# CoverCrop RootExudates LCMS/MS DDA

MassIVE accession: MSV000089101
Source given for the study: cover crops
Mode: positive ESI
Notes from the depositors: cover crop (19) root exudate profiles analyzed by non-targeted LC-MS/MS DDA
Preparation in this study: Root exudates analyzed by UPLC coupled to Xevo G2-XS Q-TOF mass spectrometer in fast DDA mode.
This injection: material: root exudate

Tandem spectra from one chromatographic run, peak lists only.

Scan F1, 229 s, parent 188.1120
105.074	21
107.065	34
131.071	20
132.041	16
132.060	23
146.090	17
146.103	19
160.060	16
160.112	100
161.110	17
161.118	48
162.059	19
170.104	20
186.129	26

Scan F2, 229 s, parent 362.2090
138.057	64
156.103	84
171.025	72
212.131	75
215.127	91
234.058	80
248.128	100
270.037	77
271.107	95
281.112	67
328.085	73
345.054	75
345.206	97

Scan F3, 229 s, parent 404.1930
108.042	13
126.056	24
208.133	31
208.145	10
209.137	14
226.148	11
244.161	12
305.169	11
343.176	27
368.209	43
386.215	100
387.175	8
387.206	16
387.226	14

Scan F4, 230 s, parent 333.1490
145.045	21
147.025	21
159.037	23
162.041	18
167.027	32
167.038	100
217.058	24
234.113	40
252.121	84
252.141	22
269.059	27
284.113	20
303.011	63
303.024	20

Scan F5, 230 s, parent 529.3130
84.080	13
86.099	26
129.099	37
129.107	90
130.106	20
143.121	19
172.131	19
229.149	13
246.181	100
247.186	27
256.167	51
284.164	14
368.173	14
412.094	13

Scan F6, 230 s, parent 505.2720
251.097	100
261.163	15
262.166	11
344.124	12
382.057	12
384.714	12
387.165	12
429.071	12
437.226	15
437.246	15
446.260	19
449.119	15
464.177	11
487.671	11

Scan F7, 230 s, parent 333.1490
101.016	13
147.029	15
153.017	12
162.038	26
167.037	72
167.048	26
189.057	17
230.998	15
232.017	15
233.097	19
234.112	33
252.122	100
297.043	17
303.014	68

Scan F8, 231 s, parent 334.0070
101.018	19
147.022	14
162.035	10
162.045	9
167.034	100
167.046	15
172.042	10
173.061	12
230.997	17
251.103	9
252.071	10
252.131	15
303.010	22
303.019	42

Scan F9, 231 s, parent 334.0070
95.012	6
134.044	7
147.021	20
159.029	7
162.035	23
167.035	100
168.040	8
172.043	16
216.108	6
230.997	8
247.020	7
253.123	7
303.022	58
304.028	16

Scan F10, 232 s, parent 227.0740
100.942	18
100.991	39
117.039	42
133.032	35
139.050	15
139.058	28
145.016	100
145.026	16
161.060	18
161.070	36
183.080	15
189.043	76
190.047	22
212.079	15

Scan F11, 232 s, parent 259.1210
85.041	41
85.045	92
146.067	41
157.080	28
158.033	27
160.122	24
177.066	100
184.141	33
200.033	22
200.152	51
214.045	24
228.171	22
229.115	24
242.194	23

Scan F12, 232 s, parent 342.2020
70.066	9
88.084	6
175.129	5
181.125	5
196.128	5
196.136	5
221.015	11
229.150	8
279.072	10
279.086	18
295.077	5
297.097	5
307.072	27
325.085	100
